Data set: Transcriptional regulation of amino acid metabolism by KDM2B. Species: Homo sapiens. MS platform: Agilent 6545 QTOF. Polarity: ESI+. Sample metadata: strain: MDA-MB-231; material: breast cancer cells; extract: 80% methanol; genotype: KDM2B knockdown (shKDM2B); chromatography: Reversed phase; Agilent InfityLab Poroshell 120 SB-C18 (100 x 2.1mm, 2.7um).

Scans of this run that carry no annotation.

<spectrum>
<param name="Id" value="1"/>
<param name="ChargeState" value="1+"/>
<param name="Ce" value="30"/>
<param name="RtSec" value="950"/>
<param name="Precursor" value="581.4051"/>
<Mz>220.1782 219.1746</Mz>
<RelativeIntensity>60 999</RelativeIntensity>
</spectrum>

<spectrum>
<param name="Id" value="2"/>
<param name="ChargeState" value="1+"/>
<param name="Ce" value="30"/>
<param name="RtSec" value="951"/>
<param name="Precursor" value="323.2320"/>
<Mz>220.1781 219.1746</Mz>
<RelativeIntensity>102 999</RelativeIntensity>
</spectrum>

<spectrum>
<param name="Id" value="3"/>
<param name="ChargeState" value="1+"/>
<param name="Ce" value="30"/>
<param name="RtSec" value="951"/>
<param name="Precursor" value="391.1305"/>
<Mz>351.1250 338.1129 337.1070 320.1029 319.1003 318.1021 275.1098 219.1748 149.0230 100.1129 71.0862 57.0709</Mz>
<RelativeIntensity>107 39 316 112 999 28 91 29 183 70 36 25</RelativeIntensity>
</spectrum>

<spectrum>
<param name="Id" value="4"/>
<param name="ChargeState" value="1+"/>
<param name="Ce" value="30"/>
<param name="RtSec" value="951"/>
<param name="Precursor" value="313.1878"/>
<Mz>313.1878 300.0635 299.0602 281.0515 241.1568 149.0229 109.1014 97.1016 95.0220 92.0580 91.0550 88.0761 83.0861 81.0706 71.0862 69.0706 57.0708</Mz>
<RelativeIntensity>946 25 173 25 75 402 31 24 35 32 999 22 22 26 22 21 51</RelativeIntensity>
</spectrum>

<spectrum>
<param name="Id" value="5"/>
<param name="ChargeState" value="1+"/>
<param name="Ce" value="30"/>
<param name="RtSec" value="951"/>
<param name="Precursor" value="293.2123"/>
<Mz>221.1793 220.1783 219.1746 149.0230 123.0244 71.0862 57.0707</Mz>
<RelativeIntensity>148 999 196 152 22 26 23</RelativeIntensity>
</spectrum>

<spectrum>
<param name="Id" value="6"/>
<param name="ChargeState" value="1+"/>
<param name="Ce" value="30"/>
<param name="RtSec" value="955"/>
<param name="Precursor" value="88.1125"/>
<Mz>88.1130 72.9987 72.0451 71.0691 70.0662 69.0706 60.0817 56.0506 55.0551</Mz>
<RelativeIntensity>999 33 7 9 260 10 24 11 19</RelativeIntensity>
</spectrum>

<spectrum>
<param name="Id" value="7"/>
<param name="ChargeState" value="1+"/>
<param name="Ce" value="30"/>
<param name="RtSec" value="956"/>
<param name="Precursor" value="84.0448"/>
<Mz>84.0453 56.9655 56.0506 55.0551</Mz>
<RelativeIntensity>999 8 216 146</RelativeIntensity>
</spectrum>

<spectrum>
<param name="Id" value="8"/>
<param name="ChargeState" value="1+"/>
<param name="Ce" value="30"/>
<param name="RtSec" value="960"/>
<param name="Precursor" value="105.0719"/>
<Mz>101.8491 91.0568 90.0604 73.0461 60.0818 59.0308 58.0659</Mz>
<RelativeIntensity>32 999 94 607 362 38 68</RelativeIntensity>
</spectrum>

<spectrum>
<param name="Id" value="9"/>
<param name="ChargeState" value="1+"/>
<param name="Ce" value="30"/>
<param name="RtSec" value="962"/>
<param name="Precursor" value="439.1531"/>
<Mz>439.1551 434.4363 421.4079 420.4005 383.1248 380.3377 346.1187 345.1131 311.1584 240.1871 200.2353 149.0248 140.1439 133.0864 123.0815 121.0288 119.0864 109.1013 100.1367 95.0862 89.0604 83.0861 74.0970 58.0659 57.0708</Mz>
<RelativeIntensity>725 20 29 89 36 47 42 401 25 21 21 20 23 42 25 999 23 33 20 30 49 36 21 46 34</RelativeIntensity>
</spectrum>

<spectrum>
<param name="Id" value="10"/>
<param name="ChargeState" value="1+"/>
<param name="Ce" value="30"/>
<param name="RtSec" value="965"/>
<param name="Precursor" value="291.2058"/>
<Mz>220.1780 219.1747</Mz>
<RelativeIntensity>61 999</RelativeIntensity>
</spectrum>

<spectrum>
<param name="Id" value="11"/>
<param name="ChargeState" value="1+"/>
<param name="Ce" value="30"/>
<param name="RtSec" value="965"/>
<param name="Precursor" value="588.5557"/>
<Mz>514.5947 475.4008 420.3433 419.3385 403.3366 363.2760 348.2785 347.2810 343.8156 293.0789 259.2662 255.1080 222.2126 199.0448 195.0495 184.0721 152.9286 89.0604 57.0708</Mz>
<RelativeIntensity>165 175 184 998 340 535 172 999 155 135 150 341 158 503 177 307 170 146 292</RelativeIntensity>
</spectrum>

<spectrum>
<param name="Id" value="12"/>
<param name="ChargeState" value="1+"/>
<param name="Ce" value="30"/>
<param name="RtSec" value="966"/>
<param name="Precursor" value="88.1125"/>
<Mz>88.1130 72.9988 72.0451 70.9409 70.0662 69.0706 60.0817 56.0502 55.0550</Mz>
<RelativeIntensity>999 33 6 17 233 8 21 13 27</RelativeIntensity>
</spectrum>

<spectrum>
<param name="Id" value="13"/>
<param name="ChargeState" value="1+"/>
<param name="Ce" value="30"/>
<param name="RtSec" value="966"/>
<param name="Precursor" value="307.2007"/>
<Mz>279.9554 235.1349 220.1786 219.1742 165.1268 163.0396 162.0216 156.0870 153.8946 153.0919 149.0230 134.0969 123.1165 121.1009 109.1013 97.0653 95.0862 85.1017 81.0706 71.0862 69.0706 57.0708 55.0551</Mz>
<RelativeIntensity>21 26 95 999 20 47 22 21 21 20 71 23 42 24 48 27 52 34 47 33 30 53 20</RelativeIntensity>
</spectrum>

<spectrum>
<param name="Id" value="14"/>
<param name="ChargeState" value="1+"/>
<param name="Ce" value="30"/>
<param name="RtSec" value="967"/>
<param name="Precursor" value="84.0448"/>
<Mz>84.0453 80.9724 67.0551 56.0506 55.0552 53.9616</Mz>
<RelativeIntensity>999 8 8 205 134 6</RelativeIntensity>
</spectrum>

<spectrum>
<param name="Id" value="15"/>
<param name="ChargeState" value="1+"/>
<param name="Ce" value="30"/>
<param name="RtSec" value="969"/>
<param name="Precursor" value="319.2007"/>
<Mz>220.1782 219.1746</Mz>
<RelativeIntensity>81 999</RelativeIntensity>
</spectrum>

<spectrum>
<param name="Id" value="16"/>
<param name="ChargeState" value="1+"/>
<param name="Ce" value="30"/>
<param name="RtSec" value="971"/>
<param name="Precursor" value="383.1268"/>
<Mz>383.1248 290.0897 289.0847 122.0328 121.0287 109.1013 107.0858 97.1025 95.0862 89.0604 83.0868 81.0706 71.0862 69.0706 57.0708</Mz>
<RelativeIntensity>680 42 329 33 999 34 28 25 36 40 24 26 22 23 29</RelativeIntensity>
</spectrum>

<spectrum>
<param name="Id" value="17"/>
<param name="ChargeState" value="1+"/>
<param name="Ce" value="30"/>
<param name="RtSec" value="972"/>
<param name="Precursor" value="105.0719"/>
<Mz>102.8696 91.0567 90.0604 86.0969 84.0980 79.0549 73.0461 72.0497 60.0818 58.0659</Mz>
<RelativeIntensity>29 999 78 28 31 34 632 50 424 41</RelativeIntensity>
</spectrum>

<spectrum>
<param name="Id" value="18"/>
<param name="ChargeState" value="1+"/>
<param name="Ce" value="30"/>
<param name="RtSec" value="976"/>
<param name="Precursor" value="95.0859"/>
<Mz>95.0862 67.0553 55.0551</Mz>
<RelativeIntensity>999 809 358</RelativeIntensity>
</spectrum>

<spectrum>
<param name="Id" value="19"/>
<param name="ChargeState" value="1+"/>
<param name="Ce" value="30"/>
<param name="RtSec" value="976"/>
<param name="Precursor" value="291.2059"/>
<Mz>237.2210 220.1783 219.1746 139.1111 109.1013 95.0862 89.0604 71.0862 69.9240 57.0708</Mz>
<RelativeIntensity>24 85 999 21 21 22 22 27 32 33</RelativeIntensity>
</spectrum>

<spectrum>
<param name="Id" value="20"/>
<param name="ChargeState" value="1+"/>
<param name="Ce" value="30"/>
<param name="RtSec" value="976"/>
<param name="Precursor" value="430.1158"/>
<Mz>430.1151 412.1050 411.1068 398.3822 334.0815 333.0743 289.0864 124.0282 123.0243 119.0703 117.0736 98.9844 85.1017 71.0863 57.0709</Mz>
<RelativeIntensity>119 281 488 40 37 122 37 108 999 20 22 22 42 44 41</RelativeIntensity>
</spectrum>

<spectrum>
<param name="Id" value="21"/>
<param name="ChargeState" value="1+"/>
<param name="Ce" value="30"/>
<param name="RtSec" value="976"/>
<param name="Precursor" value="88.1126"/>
<Mz>88.1130 72.9986 70.9409 70.0661 69.0706 60.0817 58.0663 56.0506 55.0551 53.0027</Mz>
<RelativeIntensity>999 29 16 220 9 19 6 15 43 6</RelativeIntensity>
</spectrum>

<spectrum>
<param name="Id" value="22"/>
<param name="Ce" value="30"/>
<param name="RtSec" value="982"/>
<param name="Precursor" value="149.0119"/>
<Mz>143.0653 121.0289 116.0424 84.9604</Mz>
<RelativeIntensity>143 447 154 999</RelativeIntensity>
</spectrum>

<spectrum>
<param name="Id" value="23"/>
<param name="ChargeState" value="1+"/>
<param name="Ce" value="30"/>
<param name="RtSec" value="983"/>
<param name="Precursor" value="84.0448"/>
<Mz>84.0453 82.0655 69.9240 63.0016 56.0502 55.0551 54.0425</Mz>
<RelativeIntensity>999 7 8 8 198 160 8</RelativeIntensity>
</spectrum>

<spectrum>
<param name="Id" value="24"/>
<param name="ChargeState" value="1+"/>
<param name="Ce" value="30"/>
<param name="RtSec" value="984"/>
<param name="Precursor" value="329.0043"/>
<Mz>299.0604 176.9901 174.9928 123.1178 109.1013 98.9843 95.0862 83.0861 81.0706 69.0706 57.0708</Mz>
<RelativeIntensity>28 39 92 22 23 999 38 24 25 30 27</RelativeIntensity>
</spectrum>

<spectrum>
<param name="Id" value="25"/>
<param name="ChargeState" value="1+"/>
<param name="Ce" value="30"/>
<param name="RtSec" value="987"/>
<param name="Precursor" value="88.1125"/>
<Mz>88.1130 72.9987 70.9426 70.0662 60.0817 56.0506 55.0551</Mz>
<RelativeIntensity>999 34 8 232 20 10 43</RelativeIntensity>
</spectrum>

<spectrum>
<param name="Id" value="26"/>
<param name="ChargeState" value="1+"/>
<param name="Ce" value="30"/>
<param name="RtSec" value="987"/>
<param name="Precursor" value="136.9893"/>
<Mz>95.0862 91.0551 69.0668</Mz>
<RelativeIntensity>999 648 593</RelativeIntensity>
</spectrum>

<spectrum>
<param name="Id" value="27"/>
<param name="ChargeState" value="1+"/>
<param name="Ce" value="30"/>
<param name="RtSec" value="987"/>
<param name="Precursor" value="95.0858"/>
<Mz>95.0860 73.0022 71.9721 67.0551 66.0826 55.0551</Mz>
<RelativeIntensity>999 101 178 604 86 116</RelativeIntensity>
</spectrum>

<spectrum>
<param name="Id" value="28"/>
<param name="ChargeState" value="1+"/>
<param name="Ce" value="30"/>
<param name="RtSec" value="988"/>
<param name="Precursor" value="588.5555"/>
<Mz>475.4008 420.3433 419.3396 417.3191 404.3449 403.3421 401.3236 377.2889 364.2763 363.2759 347.2821 255.1080 239.1139 213.0612 199.0448 183.0508 181.0356 109.9383 71.0862 70.0135 63.0249 57.0708</Mz>
<RelativeIntensity>139 97 901 115 107 418 108 143 136 654 999 328 129 83 232 116 171 84 125 564 74 232</RelativeIntensity>
</spectrum>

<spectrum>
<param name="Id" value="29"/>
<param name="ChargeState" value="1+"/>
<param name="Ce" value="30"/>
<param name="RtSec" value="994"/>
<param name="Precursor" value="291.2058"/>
<Mz>249.1844 242.2480 220.1776 219.1741 203.1063 169.0868 121.0289 109.1024 97.1016 95.0862 83.0861 81.0706 71.0862 69.0706 57.0708</Mz>
<RelativeIntensity>40 25 64 999 24 35 29 22 25 23 26 31 28 24 42</RelativeIntensity>
</spectrum>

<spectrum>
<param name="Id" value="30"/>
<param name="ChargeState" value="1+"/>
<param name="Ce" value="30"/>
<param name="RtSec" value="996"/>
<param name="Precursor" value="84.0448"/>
<Mz>84.0453 56.9659 56.0502 55.0551</Mz>
<RelativeIntensity>999 13 214 138</RelativeIntensity>
</spectrum>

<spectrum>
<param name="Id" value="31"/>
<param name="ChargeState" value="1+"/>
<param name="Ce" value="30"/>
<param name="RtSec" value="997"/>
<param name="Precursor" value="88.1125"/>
<Mz>88.1130 72.9988 70.9420 70.0662 69.0706 60.0818 56.0506 55.0551</Mz>
<RelativeIntensity>999 31 10 241 7 24 11 71</RelativeIntensity>
</spectrum>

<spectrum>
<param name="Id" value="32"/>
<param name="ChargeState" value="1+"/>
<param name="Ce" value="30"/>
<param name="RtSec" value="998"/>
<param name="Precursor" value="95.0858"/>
<Mz>95.0861 93.0706 71.9761 67.0551 55.0551</Mz>
<RelativeIntensity>999 108 123 653 125</RelativeIntensity>
</spectrum>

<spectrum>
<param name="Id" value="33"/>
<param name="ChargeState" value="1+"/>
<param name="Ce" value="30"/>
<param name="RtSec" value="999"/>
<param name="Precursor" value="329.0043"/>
<Mz>311.3148 302.1398 269.1912 227.1440 213.1291 187.1124 176.9900 174.9925 121.1009 109.1013 98.9844 97.1016 95.0862 83.0861 81.0706 71.0862 69.0706 57.0708</Mz>
<RelativeIntensity>74 23 77 40 30 561 47 84 21 29 999 24 21 30 24 24 26 32</RelativeIntensity>
</spectrum>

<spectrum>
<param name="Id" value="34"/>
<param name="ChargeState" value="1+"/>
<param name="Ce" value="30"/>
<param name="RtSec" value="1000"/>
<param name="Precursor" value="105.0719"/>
<Mz>91.0568 90.0604 73.0461 72.0503 66.0479 60.0818 58.0659</Mz>
<RelativeIntensity>999 73 546 54 27 524 75</RelativeIntensity>
</spectrum>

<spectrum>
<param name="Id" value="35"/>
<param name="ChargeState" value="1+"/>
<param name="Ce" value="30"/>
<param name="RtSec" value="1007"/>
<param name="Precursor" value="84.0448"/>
<Mz>84.0453 67.0556 57.9527 56.0506 55.0551</Mz>
<RelativeIntensity>999 7 8 197 146</RelativeIntensity>
</spectrum>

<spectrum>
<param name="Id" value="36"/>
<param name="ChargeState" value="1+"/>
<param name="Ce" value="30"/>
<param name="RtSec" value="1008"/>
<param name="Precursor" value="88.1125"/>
<Mz>88.1130 72.9987 70.9432 70.0662 69.0706 60.0818 56.0506 55.0552</Mz>
<RelativeIntensity>999 31 14 211 11 20 13 86</RelativeIntensity>
</spectrum>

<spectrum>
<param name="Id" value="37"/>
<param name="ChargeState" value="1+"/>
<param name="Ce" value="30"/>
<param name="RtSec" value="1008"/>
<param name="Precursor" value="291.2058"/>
<Mz>249.1844 242.2480 220.1780 219.1745 169.0868 135.1174 121.0289 109.1013 95.0862 85.1017 83.0861 81.0706 71.0862 69.0706 57.0708</Mz>
<RelativeIntensity>38 36 75 999 37 26 31 32 23 22 25 24 28 20 32</RelativeIntensity>
</spectrum>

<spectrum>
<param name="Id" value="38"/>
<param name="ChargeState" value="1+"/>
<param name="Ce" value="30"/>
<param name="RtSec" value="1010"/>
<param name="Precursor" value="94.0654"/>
<Mz>94.0656 80.9911 67.0551 66.0474 61.0292 53.0394</Mz>
<RelativeIntensity>999 21 34 28 30 25</RelativeIntensity>
</spectrum>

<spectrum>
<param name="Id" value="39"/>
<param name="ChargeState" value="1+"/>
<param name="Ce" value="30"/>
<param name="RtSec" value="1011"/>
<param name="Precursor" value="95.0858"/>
<Mz>95.0861 67.0551 66.0642 55.0551</Mz>
<RelativeIntensity>999 997 107 174</RelativeIntensity>
</spectrum>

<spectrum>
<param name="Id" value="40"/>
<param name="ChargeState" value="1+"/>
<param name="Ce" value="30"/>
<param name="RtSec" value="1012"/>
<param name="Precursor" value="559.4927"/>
<Mz>489.4182 434.3590 433.3563 431.3440 393.2872 391.3053 378.2921 377.2892 375.2744 253.1293 237.1341 197.0667 181.0703 172.9946 171.0154 156.9989 141.0038 138.9883 122.9935 89.0604</Mz>
<RelativeIntensity>130 131 702 35 38 95 133 999 57 35 71 79 126 46 36 245 43 31 32 20</RelativeIntensity>
</spectrum>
